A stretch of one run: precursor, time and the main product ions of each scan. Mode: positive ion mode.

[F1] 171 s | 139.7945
{"peakList": {"98.011": 297,"98.961": 517,"110.894": 544,"112.039": 1000,"116.972": 186,"122.023": 570}}

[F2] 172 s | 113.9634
{"peakList": {"69.070": 838,"72.937": 835,"79.054": 1000,"81.018": 306,"86.995": 553,"96.080": 688,"100.132": 421,"100.139": 297,"101.119": 482,"102.112": 500,"103.121": 926,"104.145": 627,"111.904": 372}}

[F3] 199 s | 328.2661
{"peakList": {"52.040": 39,"75.026": 1000,"79.085": 36,"93.036": 56,"98.984": 993,"117.073": 68,"137.059": 45,"141.007": 43,"166.140": 47,"180.994": 61,"184.976": 43,"209.985": 85,"286.218": 100,"302.959": 51}}

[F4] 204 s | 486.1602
{"peakList": {"51.907": 35,"90.939": 39,"263.071": 55,"267.064": 1000,"281.081": 80,"285.075": 80,"291.065": 569,"309.076": 801,"323.088": 47,"333.074": 61,"351.085": 79,"389.473": 63}}

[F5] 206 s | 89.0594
{"peakList": {"56.965": 804,"61.028": 1000,"70.065": 543,"72.044": 723}}

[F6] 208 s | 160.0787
{"peakList": {"56.942": 70,"72.937": 207,"74.042": 38,"75.026": 296,"92.052": 209,"97.969": 207,"113.964": 1000,"118.032": 464,"127.979": 42,"133.065": 169,"136.042": 71,"141.958": 145}}

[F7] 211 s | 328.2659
{"peakList": {"75.026": 784,"89.059": 66,"98.984": 1000,"107.048": 174,"117.073": 94,"180.994": 383,"191.800": 55,"208.989": 358}}

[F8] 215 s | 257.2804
{"peakList": {"107.049": 269,"119.049": 319,"147.044": 1000,"148.047": 102,"175.039": 96,"193.049": 44}}

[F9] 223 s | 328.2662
{"peakList": {"53.013": 41,"55.912": 40,"75.026": 867,"98.984": 1000,"117.073": 76,"127.115": 51,"133.114": 45,"137.059": 76,"158.932": 49,"179.829": 48,"180.995": 240,"208.989": 308,"219.084": 51,"263.899": 47,"276.878": 54}}

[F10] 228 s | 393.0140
{"peakList": {"50.976": 50,"107.049": 244,"113.964": 96,"121.028": 69,"129.831": 55,"149.023": 394,"150.026": 139,"178.979": 71,"180.994": 908,"193.966": 54,"208.989": 1000,"266.995": 122,"290.011": 362,"310.983": 80,"319.841": 69}}

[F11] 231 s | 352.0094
{"peakList": {"72.937": 38,"107.049": 210,"113.964": 143,"144.958": 34,"178.978": 76,"180.994": 827,"190.979": 43,"193.966": 40,"194.974": 40,"208.989": 1000,"209.992": 40,"223.005": 40,"252.978": 48,"266.995": 174,"290.011": 160,"305.066": 32}}

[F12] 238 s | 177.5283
{"peakList": {"70.958": 46,"96.961": 75,"113.964": 100,"117.935": 78,"118.032": 40,"127.063": 40,"128.951": 345,"129.889": 66,"131.839": 37,"135.834": 76,"135.945": 71,"138.961": 42,"141.959": 42,"143.855": 44,"143.867": 85,"149.023": 1000,"150.027": 122,"150.812": 103}}

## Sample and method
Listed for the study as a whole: Aspergillaceae sp., Meruliaceae sp.
Acquired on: Q Exactive Plus
Study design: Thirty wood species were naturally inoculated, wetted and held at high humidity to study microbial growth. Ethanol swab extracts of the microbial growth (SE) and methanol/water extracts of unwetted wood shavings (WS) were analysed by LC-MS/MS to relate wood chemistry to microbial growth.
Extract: 50/50 methanol/water
Material: unwetted wood shavings
Project: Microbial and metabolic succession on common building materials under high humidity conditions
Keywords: metabolomics, built environment, wood
